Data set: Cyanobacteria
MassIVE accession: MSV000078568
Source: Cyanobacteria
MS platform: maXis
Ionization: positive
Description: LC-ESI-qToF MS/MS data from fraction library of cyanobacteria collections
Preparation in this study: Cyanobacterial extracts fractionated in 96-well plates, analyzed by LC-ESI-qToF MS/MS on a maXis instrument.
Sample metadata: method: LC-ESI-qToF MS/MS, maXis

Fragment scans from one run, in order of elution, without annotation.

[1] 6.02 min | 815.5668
(150.058, 84)  (226.950, 92)  (322.394, 84)  (370.005, 100)  (371.162, 94)  (491.210, 86)  (568.375, 88)  (670.257, 92)  (740.590, 94)  (796.345, 96)

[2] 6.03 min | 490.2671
(222.973, 27)  (365.143, 77)  (366.151, 25)  (383.154, 100)  (401.167, 87)  (419.174, 58)  (424.183, 37)  (429.182, 28)  (437.187, 29)  (442.196, 45)

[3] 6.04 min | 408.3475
(98.037, 23)  (224.936, 23)  (271.910, 26)  (326.049, 28)  (366.329, 26)  (371.162, 100)  (400.970, 26)  (405.261, 27)  (406.230, 27)  (406.266, 79)

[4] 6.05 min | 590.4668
(121.102, 100)  (123.079, 78)  (165.094, 70)  (166.095, 83)  (177.115, 81)  (334.147, 65)  (432.225, 81)  (513.103, 73)  (537.630, 77)  (573.406, 82)

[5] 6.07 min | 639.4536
(141.958, 87)  (176.027, 75)  (226.954, 77)  (318.667, 93)  (322.901, 80)  (361.352, 78)  (372.174, 75)  (535.813, 78)  (569.103, 100)  (573.095, 77)

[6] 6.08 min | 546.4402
(187.149, 42)  (199.094, 78)  (291.232, 61)  (365.137, 50)  (371.166, 52)  (371.196, 41)  (381.293, 41)  (397.934, 41)  (529.373, 100)  (530.384, 55)

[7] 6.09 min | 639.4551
(195.107, 36)  (331.191, 32)  (362.942, 32)  (371.157, 100)  (385.192, 31)  (393.176, 31)  (520.129, 32)  (553.725, 32)  (557.980, 32)  (621.150, 33)

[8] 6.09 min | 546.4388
(145.102, 32)  (193.769, 33)  (199.245, 32)  (226.945, 30)  (247.208, 31)  (291.229, 37)  (403.232, 53)  (529.369, 100)  (530.377, 41)  (544.167, 30)

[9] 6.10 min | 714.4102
(307.111, 60)  (349.032, 59)  (371.154, 100)  (385.176, 100)  (492.890, 58)  (533.860, 59)  (569.106, 68)  (610.125, 59)  (627.066, 69)  (665.349, 69)

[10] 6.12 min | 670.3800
(116.053, 57)  (226.949, 57)  (331.168, 100)  (333.818, 56)  (335.220, 55)  (450.850, 63)  (469.232, 59)  (559.970, 55)  (639.384, 64)  (649.304, 55)

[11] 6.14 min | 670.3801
(329.290, 68)  (355.115, 56)  (395.275, 58)  (482.109, 75)  (498.726, 58)  (532.781, 57)  (595.421, 86)  (649.371, 58)  (667.414, 81)  (668.406, 100)

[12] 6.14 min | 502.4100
(164.123, 23)  (315.185, 31)  (359.205, 37)  (397.168, 21)  (401.165, 39)  (420.182, 26)  (438.194, 25)  (440.154, 32)  (485.348, 100)  (486.349, 38)

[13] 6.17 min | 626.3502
(176.038, 89)  (391.297, 76)  (425.902, 79)  (440.872, 74)  (455.150, 100)  (469.561, 81)  (494.319, 76)  (495.129, 77)  (538.155, 81)  (550.061, 82)

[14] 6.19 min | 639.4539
(111.039, 72)  (172.074, 77)  (186.087, 96)  (214.111, 61)  (287.150, 60)  (390.299, 96)  (438.485, 62)  (472.233, 66)  (619.426, 100)  (637.362, 61)

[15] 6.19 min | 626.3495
(151.110, 77)  (167.075, 70)  (371.165, 81)  (455.761, 100)  (457.177, 70)  (507.227, 83)  (525.284, 70)  (558.343, 78)  (608.456, 66)  (623.366, 84)

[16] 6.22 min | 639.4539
(156.077, 77)  (243.133, 89)  (371.158, 87)  (375.193, 100)  (465.336, 69)  (604.285, 62)  (629.396, 72)  (635.391, 65)  (637.273, 79)  (637.377, 69)

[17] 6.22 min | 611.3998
(213.043, 45)  (277.101, 75)  (317.163, 42)  (361.863, 48)  (426.288, 49)  (505.190, 44)  (541.337, 56)  (567.320, 100)  (568.325, 44)  (609.365, 59)

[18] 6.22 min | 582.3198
(121.065, 86)  (189.166, 71)  (217.043, 71)  (235.005, 75)  (298.267, 67)  (429.119, 73)  (512.232, 67)  (524.163, 68)  (562.238, 100)  (562.880, 83)

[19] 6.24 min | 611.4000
(136.065, 40)  (291.151, 30)  (328.237, 35)  (425.459, 32)  (480.189, 34)  (541.335, 74)  (544.201, 30)  (567.316, 76)  (568.322, 100)  (609.347, 64)

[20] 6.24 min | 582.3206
(136.069, 100)  (254.120, 81)  (371.177, 94)  (391.695, 91)  (454.709, 77)  (499.189, 81)  (515.733, 96)  (522.220, 81)  (535.104, 77)  (541.114, 79)

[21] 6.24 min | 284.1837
(62.960, 43)  (114.935, 41)  (131.047, 39)  (144.064, 43)  (145.018, 75)  (152.058, 74)  (189.045, 98)  (233.071, 100)  (240.136, 43)  (265.098, 56)

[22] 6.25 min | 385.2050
(256.955, 57)  (282.280, 100)  (326.055, 53)  (343.318, 64)  (344.221, 57)  (359.226, 55)  (364.290, 56)  (372.033, 57)  (375.422, 51)  (379.133, 60)

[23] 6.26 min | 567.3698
(233.074, 54)  (291.226, 47)  (306.181, 49)  (407.229, 44)  (422.120, 46)  (523.291, 91)  (524.299, 65)  (564.353, 54)  (565.342, 100)  (565.404, 45)

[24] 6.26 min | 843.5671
(242.212, 86)  (262.219, 100)  (346.150, 86)  (380.167, 82)  (450.834, 79)  (503.840, 79)  (520.530, 86)  (756.349, 82)  (772.596, 82)  (840.428, 81)

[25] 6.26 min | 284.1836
(123.039, 29)  (125.038, 28)  (145.021, 30)  (161.052, 29)  (189.042, 58)  (233.070, 100)  (234.071, 35)  (251.076, 34)  (262.154, 32)  (277.097, 39)

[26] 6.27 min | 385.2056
(121.062, 88)  (215.972, 91)  (239.110, 93)  (240.179, 90)  (249.058, 74)  (271.247, 81)  (292.028, 78)  (327.195, 78)  (353.875, 95)  (363.121, 100)

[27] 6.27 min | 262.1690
(124.032, 31)  (135.124, 28)  (149.133, 29)  (165.042, 28)  (189.043, 36)  (207.054, 38)  (233.069, 83)  (240.134, 100)  (243.052, 28)  (260.286, 44)

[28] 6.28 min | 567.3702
(133.080, 35)  (233.068, 47)  (306.178, 38)  (371.180, 32)  (385.171, 34)  (435.195, 32)  (523.291, 73)  (524.299, 38)  (565.275, 34)  (565.334, 100)

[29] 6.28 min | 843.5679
(158.964, 61)  (345.155, 62)  (356.894, 62)  (381.242, 61)  (385.170, 100)  (439.182, 78)  (466.232, 68)  (558.258, 63)  (804.421, 95)  (832.686, 66)

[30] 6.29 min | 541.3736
(97.028, 30)  (215.022, 32)  (271.181, 37)  (284.160, 52)  (315.198, 33)  (403.225, 32)  (409.206, 32)  (415.181, 33)  (529.372, 100)  (538.260, 44)

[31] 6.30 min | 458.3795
(165.090, 31)  (243.120, 12)  (247.202, 14)  (315.178, 100)  (316.183, 22)  (419.181, 17)  (433.189, 17)  (441.321, 76)  (441.364, 17)  (442.322, 39)

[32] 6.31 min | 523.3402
(165.159, 46)  (233.065, 63)  (262.154, 46)  (284.164, 100)  (353.149, 48)  (385.177, 55)  (479.265, 51)  (520.331, 61)  (521.311, 66)  (521.369, 61)

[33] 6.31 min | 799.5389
(197.075, 58)  (285.236, 59)  (300.025, 62)  (324.081, 59)  (391.131, 59)  (401.008, 58)  (415.177, 69)  (516.211, 62)  (606.508, 58)  (796.531, 100)

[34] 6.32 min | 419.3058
(129.066, 77)  (156.139, 100)  (175.052, 65)  (262.144, 68)  (294.146, 92)  (329.185, 82)  (333.161, 74)  (348.876, 65)  (378.051, 77)  (415.187, 81)

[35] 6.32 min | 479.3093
(262.149, 100)  (379.162, 99)  (397.170, 45)  (411.742, 35)  (415.177, 51)  (420.189, 37)  (433.192, 65)  (451.203, 45)  (456.207, 73)  (457.209, 83)

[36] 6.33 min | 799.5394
(367.254, 42)  (385.180, 98)  (386.177, 57)  (397.174, 59)  (563.229, 54)  (708.019, 44)  (795.527, 100)  (796.541, 67)  (797.492, 44)  (797.531, 52)

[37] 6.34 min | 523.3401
(189.046, 36)  (262.149, 68)  (284.165, 100)  (306.676, 35)  (349.181, 37)  (385.181, 42)  (479.266, 50)  (520.334, 59)  (521.156, 68)  (521.304, 46)

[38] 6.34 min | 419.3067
(165.093, 54)  (199.147, 57)  (216.926, 61)  (262.154, 58)  (298.101, 57)  (347.851, 54)  (348.182, 100)  (377.212, 53)  (380.136, 54)  (401.184, 58)

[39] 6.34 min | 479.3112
(359.255, 40)  (379.213, 40)  (380.162, 53)  (397.173, 67)  (420.185, 57)  (433.184, 100)  (438.193, 56)  (451.200, 60)  (472.172, 53)  (477.319, 52)

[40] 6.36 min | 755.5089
(122.068, 52)  (316.185, 51)  (386.175, 100)  (439.169, 52)  (452.670, 48)  (530.263, 49)  (676.452, 67)  (717.407, 54)  (751.509, 84)  (753.489, 49)

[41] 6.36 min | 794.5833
(147.087, 78)  (165.086, 80)  (234.195, 100)  (328.171, 83)  (357.229, 77)  (385.228, 80)  (389.194, 83)  (431.150, 82)  (565.276, 87)  (716.091, 85)

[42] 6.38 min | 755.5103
(751.504, 100)  (752.516, 95)  (753.516, 62)

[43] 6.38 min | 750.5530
(149.099, 36)  (200.066, 40)  (233.190, 100)  (271.152, 42)  (277.212, 59)  (313.101, 40)  (385.176, 96)  (386.179, 36)  (387.175, 53)  (747.377, 40)

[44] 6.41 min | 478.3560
(415.179, 89)  (433.191, 63)  (434.259, 89)  (435.250, 65)  (438.197, 100)  (449.289, 61)  (456.208, 92)  (472.193, 74)  (475.298, 62)  (476.306, 83)

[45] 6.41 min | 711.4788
(150.060, 58)  (209.209, 49)  (343.276, 56)  (371.164, 61)  (373.185, 48)  (385.175, 100)  (387.175, 68)  (707.485, 66)  (708.785, 51)  (709.499, 47)

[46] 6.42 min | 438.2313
(121.066, 11)  (133.085, 15)  (147.082, 13)  (227.130, 10)  (247.204, 10)  (315.181, 100)  (316.184, 14)  (379.153, 9)  (433.197, 13)  (436.209, 8)

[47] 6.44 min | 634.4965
(147.079, 80)  (308.274, 86)  (309.141, 73)  (338.204, 70)  (380.268, 69)  (385.171, 100)  (462.148, 72)  (557.286, 70)  (576.846, 80)  (611.194, 70)

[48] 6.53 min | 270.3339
(172.944, 84)  (188.917, 76)  (189.163, 86)  (202.995, 94)  (205.002, 88)  (206.192, 92)  (225.939, 78)  (243.095, 78)  (251.200, 100)  (252.204, 74)

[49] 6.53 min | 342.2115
(134.103, 84)  (135.006, 100)  (171.008, 78)  (190.130, 82)  (248.853, 84)  (252.046, 85)  (298.165, 100)  (326.306, 85)  (340.281, 80)  (340.685, 84)

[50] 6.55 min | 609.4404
(315.171, 77)  (352.103, 74)  (386.216, 72)  (391.671, 78)  (444.322, 99)  (484.813, 74)  (509.853, 80)  (542.763, 77)  (563.933, 88)  (607.382, 100)

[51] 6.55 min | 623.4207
(198.087, 100)  (203.084, 46)  (267.120, 44)  (271.168, 74)  (373.189, 65)  (385.172, 52)  (515.141, 44)  (599.229, 43)  (620.413, 48)  (621.425, 52)

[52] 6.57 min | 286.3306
(143.089, 41)  (161.134, 44)  (177.907, 36)  (182.910, 39)  (243.947, 42)  (243.994, 50)  (265.036, 39)  (268.300, 40)  (284.164, 42)  (284.329, 100)

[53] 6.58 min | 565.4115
(199.094, 100)  (215.107, 93)  (218.083, 57)  (288.158, 60)  (331.979, 68)  (399.290, 57)  (422.677, 59)  (507.327, 66)  (545.498, 61)  (563.355, 81)

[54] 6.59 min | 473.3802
(188.068, 91)  (192.023, 81)  (280.344, 81)  (335.115, 100)  (391.719, 78)  (412.236, 74)  (415.172, 74)  (425.205, 85)  (448.160, 96)  (471.417, 80)

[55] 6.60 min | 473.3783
(242.913, 44)  (281.876, 41)  (286.111, 45)  (369.994, 43)  (385.185, 100)  (405.172, 46)  (430.889, 59)  (433.198, 48)  (443.153, 51)  (449.172, 51)

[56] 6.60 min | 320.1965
(135.080, 76)  (163.031, 74)  (189.049, 69)  (209.085, 85)  (233.078, 68)  (249.922, 76)  (264.904, 100)  (265.069, 66)  (277.095, 71)  (316.193, 69)

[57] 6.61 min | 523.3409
(144.932, 5)  (222.020, 5)  (372.344, 5)  (447.154, 4)  (478.242, 5)  (484.314, 5)  (493.050, 5)  (502.159, 6)  (521.343, 100)  (523.348, 11)

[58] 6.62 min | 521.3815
(243.120, 38)  (253.109, 37)  (289.121, 38)  (315.195, 36)  (385.173, 69)  (436.259, 40)  (453.168, 64)  (455.152, 44)  (518.366, 78)  (519.337, 100)

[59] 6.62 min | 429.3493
(147.077, 46)  (181.125, 44)  (226.953, 42)  (270.330, 45)  (281.177, 55)  (380.171, 60)  (385.186, 64)  (386.187, 100)  (387.046, 48)  (407.173, 50)

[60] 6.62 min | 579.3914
(169.045, 100)  (185.037, 79)  (198.087, 74)  (228.131, 82)  (243.031, 75)  (285.108, 69)  (325.208, 71)  (434.378, 69)  (513.115, 67)  (517.094, 69)

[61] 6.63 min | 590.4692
(133.082, 74)  (279.166, 79)  (304.908, 74)  (305.248, 97)  (447.264, 100)  (522.156, 96)  (527.143, 78)  (573.443, 75)  (588.290, 85)  (588.422, 81)

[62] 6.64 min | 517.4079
(155.072, 87)  (165.060, 68)  (177.115, 66)  (247.243, 71)  (381.193, 100)  (385.178, 92)  (411.188, 67)  (421.220, 92)  (472.178, 92)  (500.368, 83)

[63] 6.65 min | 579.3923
(198.085, 94)  (235.128, 100)

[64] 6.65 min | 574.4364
(147.081, 54)  (165.095, 49)  (233.188, 83)  (235.128, 100)  (270.310, 48)  (275.239, 68)  (277.213, 90)  (291.225, 66)  (507.325, 57)  (557.365, 73)

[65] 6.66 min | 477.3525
(156.074, 26)  (159.019, 18)  (337.159, 23)  (366.293, 100)  (367.304, 22)  (397.168, 23)  (415.180, 22)  (469.844, 18)  (474.352, 26)  (475.350, 19)

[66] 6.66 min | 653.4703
(113.054, 43)  (133.119, 45)  (219.094, 43)  (266.249, 42)  (308.155, 44)  (311.259, 39)  (366.299, 100)  (387.041, 42)  (651.348, 50)  (651.416, 73)

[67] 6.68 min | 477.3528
(142.057, 13)  (171.064, 14)  (179.897, 12)  (254.107, 12)  (256.973, 13)  (366.295, 100)  (367.296, 35)  (393.125, 12)  (394.167, 14)  (474.345, 24)

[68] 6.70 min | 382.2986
(171.008, 27)  (185.025, 42)  (270.319, 24)  (298.275, 34)  (300.167, 21)  (343.139, 21)  (359.231, 52)  (363.290, 41)  (363.795, 100)  (365.696, 28)

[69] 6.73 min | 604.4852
(177.127, 29)  (183.099, 31)  (219.142, 29)  (263.126, 62)  (323.187, 33)  (375.206, 32)  (399.186, 30)  (555.507, 31)  (587.412, 100)  (601.333, 29)

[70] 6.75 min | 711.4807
(196.974, 7)  (226.948, 7)  (366.298, 100)  (367.301, 25)  (369.243, 7)  (528.926, 8)  (584.705, 7)  (644.376, 6)  (695.374, 6)  (708.329, 8)

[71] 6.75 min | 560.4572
(139.856, 55)  (151.049, 62)  (165.096, 55)  (277.221, 63)  (356.902, 50)  (403.233, 70)  (532.226, 51)  (543.391, 100)  (544.375, 58)  (558.291, 52)

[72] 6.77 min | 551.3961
(161.131, 61)  (186.094, 75)  (303.142, 64)  (327.213, 60)  (366.301, 86)  (371.234, 65)  (465.244, 100)  (529.136, 63)  (537.716, 67)  (549.332, 76)

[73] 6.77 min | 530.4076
(175.098, 44)  (219.124, 42)  (271.146, 41)  (321.246, 100)  (401.212, 51)  (415.169, 42)  (415.242, 40)  (423.199, 52)  (475.300, 82)  (513.332, 41)

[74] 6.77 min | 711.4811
(135.057, 8)  (172.113, 7)  (192.097, 7)  (238.956, 7)  (366.297, 100)  (367.185, 8)  (367.297, 22)  (385.184, 12)  (602.853, 8)  (634.107, 7)

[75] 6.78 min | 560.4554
(137.057, 45)  (165.093, 47)  (188.070, 54)  (210.243, 52)  (261.223, 100)  (366.305, 78)  (368.299, 53)  (455.035, 48)  (543.395, 90)  (544.401, 46)

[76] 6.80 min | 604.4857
(139.115, 67)  (149.094, 67)  (160.135, 77)  (245.138, 89)  (276.151, 86)  (534.872, 80)  (538.124, 68)  (558.887, 73)  (587.413, 92)  (588.420, 100)

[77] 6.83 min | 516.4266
(139.080, 56)  (160.957, 63)  (242.924, 61)  (394.720, 86)  (434.309, 60)  (452.224, 62)  (488.701, 57)  (499.361, 100)  (513.849, 68)  (514.192, 65)

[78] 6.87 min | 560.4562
(121.060, 52)  (133.089, 78)  (288.917, 74)  (302.169, 48)  (392.119, 48)  (403.229, 55)  (465.234, 73)  (531.329, 48)  (543.387, 100)  (544.392, 53)

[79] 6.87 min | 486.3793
(96.078, 91)  (135.077, 74)  (169.082, 74)  (233.190, 79)  (357.190, 91)  (419.179, 100)  (424.170, 80)  (424.207, 74)  (440.238, 91)  (483.795, 74)

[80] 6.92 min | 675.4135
(310.331, 8)  (321.125, 9)  (335.267, 8)  (349.125, 8)  (349.177, 100)  (350.180, 27)  (351.187, 13)  (391.210, 7)  (588.444, 7)  (673.374, 12)

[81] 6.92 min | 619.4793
(102.076, 100)  (255.161, 88)  (259.118, 84)  (321.243, 98)  (332.286, 93)  (367.300, 86)  (394.037, 84)  (399.185, 84)  (525.361, 89)  (576.844, 95)

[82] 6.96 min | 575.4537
(198.089, 78)  (213.074, 80)  (288.944, 78)  (289.144, 83)  (366.293, 100)  (385.188, 76)  (397.834, 76)  (415.384, 80)  (445.231, 76)  (519.331, 76)

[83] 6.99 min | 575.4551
(151.107, 61)  (158.094, 81)  (158.963, 61)  (207.170, 63)  (220.956, 61)  (235.130, 100)  (533.428, 71)  (539.733, 65)  (572.293, 61)  (573.404, 64)

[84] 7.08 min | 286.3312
(113.133, 11)  (137.125, 12)  (196.178, 14)  (215.040, 11)  (244.151, 12)  (247.906, 11)  (249.733, 11)  (269.022, 13)  (284.293, 18)  (284.330, 100)

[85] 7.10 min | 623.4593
(155.034, 72)  (184.104, 68)  (259.125, 69)  (276.204, 68)  (309.284, 74)  (610.873, 72)  (620.293, 69)  (620.452, 97)  (621.384, 93)  (621.403, 100)

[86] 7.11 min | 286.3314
(63.955, 14)  (109.928, 14)  (133.099, 14)  (137.967, 13)  (233.183, 13)  (264.874, 16)  (268.148, 16)  (268.300, 28)  (284.294, 17)  (284.332, 100)

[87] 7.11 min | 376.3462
(158.964, 56)  (172.115, 100)  (204.939, 49)  (263.195, 60)  (274.088, 48)  (309.900, 47)  (310.805, 50)  (334.033, 50)  (360.875, 48)  (373.738, 59)

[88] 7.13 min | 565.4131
(133.066, 59)  (158.963, 58)  (190.915, 70)  (226.949, 87)  (414.046, 56)  (533.331, 100)  (535.322, 71)  (554.937, 96)  (563.328, 58)  (563.366, 56)

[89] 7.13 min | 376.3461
(114.123, 80)  (128.955, 78)  (179.137, 87)  (224.088, 93)  (242.930, 100)  (276.895, 87)

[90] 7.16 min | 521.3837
(141.051, 57)  (155.070, 86)  (158.973, 64)  (259.118, 61)  (268.279, 76)  (387.041, 66)  (421.219, 100)  (426.105, 61)  (432.881, 71)  (442.673, 64)

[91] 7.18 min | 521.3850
(133.084, 53)  (224.113, 36)  (250.180, 31)  (258.222, 31)  (286.093, 35)  (341.307, 100)  (343.205, 31)  (412.263, 32)  (519.281, 39)  (519.327, 69)

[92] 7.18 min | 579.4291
(133.075, 79)  (163.115, 73)  (171.062, 100)  (189.089, 62)  (288.918, 71)  (426.447, 73)  (512.123, 64)  (515.366, 65)  (524.194, 71)  (576.417, 76)

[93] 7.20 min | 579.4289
(214.114, 32)  (386.095, 38)  (387.171, 32)  (425.228, 30)  (442.297, 31)  (497.277, 36)  (529.845, 30)  (576.411, 90)  (577.377, 100)  (577.428, 41)

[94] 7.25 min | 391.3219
(155.096, 82)  (159.966, 70)  (273.183, 68)  (279.195, 68)  (311.187, 67)  (315.926, 67)  (350.830, 71)  (383.685, 68)  (388.291, 74)  (389.254, 100)

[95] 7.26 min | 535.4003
(158.968, 30)  (184.071, 33)  (223.142, 28)  (243.120, 33)  (255.123, 31)  (263.129, 38)  (338.180, 29)  (399.184, 33)  (423.251, 31)  (532.391, 100)

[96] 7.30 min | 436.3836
(149.023, 87)  (177.111, 91)  (183.211, 82)  (285.165, 82)  (293.222, 87)  (301.180, 100)  (326.209, 83)  (399.193, 93)  (408.056, 94)  (434.289, 83)

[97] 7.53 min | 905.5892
(234.190, 69)  (278.205, 61)  (313.181, 74)  (385.192, 74)  (508.096, 65)  (536.858, 74)  (555.277, 99)  (556.277, 100)  (849.392, 65)  (902.983, 69)

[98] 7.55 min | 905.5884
(158.965, 36)  (163.115, 40)  (226.955, 100)  (436.275, 33)  (455.209, 39)  (528.280, 33)  (592.801, 35)  (792.007, 33)  (806.521, 36)  (859.773, 47)

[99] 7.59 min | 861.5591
(107.972, 46)  (243.943, 45)  (276.943, 50)  (347.874, 47)  (430.916, 51)  (495.563, 46)  (516.135, 50)  (575.141, 47)  (726.249, 57)  (859.584, 100)

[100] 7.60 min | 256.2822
(94.859, 98)  (114.094, 89)  (125.093, 89)  (134.037, 82)  (148.092, 91)  (177.904, 93)  (183.918, 100)  (199.203, 84)  (217.988, 98)  (237.111, 84)

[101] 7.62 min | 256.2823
(102.091, 71)  (137.825, 73)  (144.961, 79)  (165.165, 92)  (191.161, 69)  (201.112, 98)  (224.065, 89)  (240.160, 82)  (246.889, 100)  (254.180, 76)

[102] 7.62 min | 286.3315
(106.072, 34)  (132.908, 53)  (193.064, 50)  (220.936, 37)  (258.005, 33)  (267.195, 32)  (268.299, 32)  (280.330, 37)  (284.301, 50)  (284.331, 100)

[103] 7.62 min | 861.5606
(414.221, 80)  (424.888, 80)  (436.529, 96)  (452.970, 79)  (465.232, 89)  (481.244, 89)  (573.776, 100)  (635.792, 84)  (804.478, 77)  (859.444, 96)

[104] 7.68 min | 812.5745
(105.035, 17)  (121.060, 17)  (149.059, 100)  (226.945, 29)  (233.184, 27)  (246.089, 21)  (319.021, 18)  (562.874, 22)  (707.399, 19)  (748.678, 17)

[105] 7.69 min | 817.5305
(94.076, 45)  (226.952, 100)  (290.113, 41)  (303.236, 43)  (343.195, 41)  (348.345, 42)  (416.241, 41)  (539.070, 41)  (595.014, 40)  (815.542, 54)

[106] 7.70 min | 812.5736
(147.084, 52)  (149.021, 48)  (149.060, 100)  (158.959, 96)  (168.003, 48)  (199.096, 48)  (226.953, 50)  (288.918, 43)  (560.819, 44)  (723.228, 44)

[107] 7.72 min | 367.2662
(147.086, 61)  (205.914, 64)  (248.938, 82)  (263.951, 67)  (325.214, 100)  (327.231, 87)  (327.875, 79)  (343.233, 89)  (365.188, 100)  (365.271, 72)

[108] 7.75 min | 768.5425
(105.033, 39)  (149.057, 100)  (191.105, 41)  (220.941, 41)  (226.949, 49)  (234.187, 38)  (507.149, 37)  (651.735, 39)  (766.500, 77)  (766.536, 36)

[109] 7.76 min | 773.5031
(216.921, 45)  (226.951, 100)  (260.101, 49)  (288.923, 64)  (315.172, 52)  (498.898, 58)  (769.495, 82)  (770.438, 59)  (770.498, 59)  (771.462, 53)

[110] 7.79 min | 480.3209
(192.174, 30)  (226.941, 30)  (371.156, 32)  (401.417, 30)  (420.225, 40)  (448.263, 100)  (451.250, 31)  (456.256, 31)  (477.263, 33)  (478.229, 66)

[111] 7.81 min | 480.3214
(170.017, 33)  (286.119, 33)  (297.935, 33)  (385.276, 33)  (390.929, 35)  (412.282, 56)  (448.260, 100)  (449.186, 37)  (449.257, 42)  (450.265, 46)

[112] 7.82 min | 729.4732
(105.035, 77)  (292.166, 87)  (359.699, 82)  (391.122, 98)  (426.265, 84)  (473.117, 93)  (534.802, 86)  (647.437, 79)  (659.344, 100)  (697.918, 79)

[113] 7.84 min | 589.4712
(159.076, 60)  (233.158, 63)  (260.888, 60)  (310.232, 60)  (333.718, 100)  (337.166, 79)  (353.199, 60)  (508.511, 67)  (526.349, 88)  (587.891, 60)

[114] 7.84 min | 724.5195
(60.931, 23)  (149.060, 100)  (158.963, 20)  (165.148, 20)  (226.947, 20)  (408.306, 20)  (441.057, 25)  (694.858, 23)  (707.327, 26)  (721.474, 39)

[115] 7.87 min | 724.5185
(132.989, 70)  (150.064, 63)  (234.231, 60)  (253.190, 70)  (278.220, 66)  (406.716, 63)  (539.818, 90)  (617.457, 84)  (703.030, 77)  (721.450, 100)

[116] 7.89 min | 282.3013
(98.102, 26)  (135.118, 49)  (142.127, 27)  (151.146, 41)  (155.140, 31)  (164.150, 25)  (195.044, 25)  (247.243, 100)  (248.265, 30)  (265.250, 73)

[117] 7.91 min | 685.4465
(216.925, 78)  (243.120, 73)  (246.089, 70)  (348.136, 79)  (348.177, 70)  (398.898, 75)  (436.228, 72)  (557.786, 72)  (681.442, 100)  (682.447, 89)

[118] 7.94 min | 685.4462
(137.141, 38)  (149.060, 100)  (178.074, 36)  (226.954, 46)  (291.911, 38)  (293.000, 36)  (394.330, 46)  (669.893, 36)  (681.447, 46)  (682.425, 39)
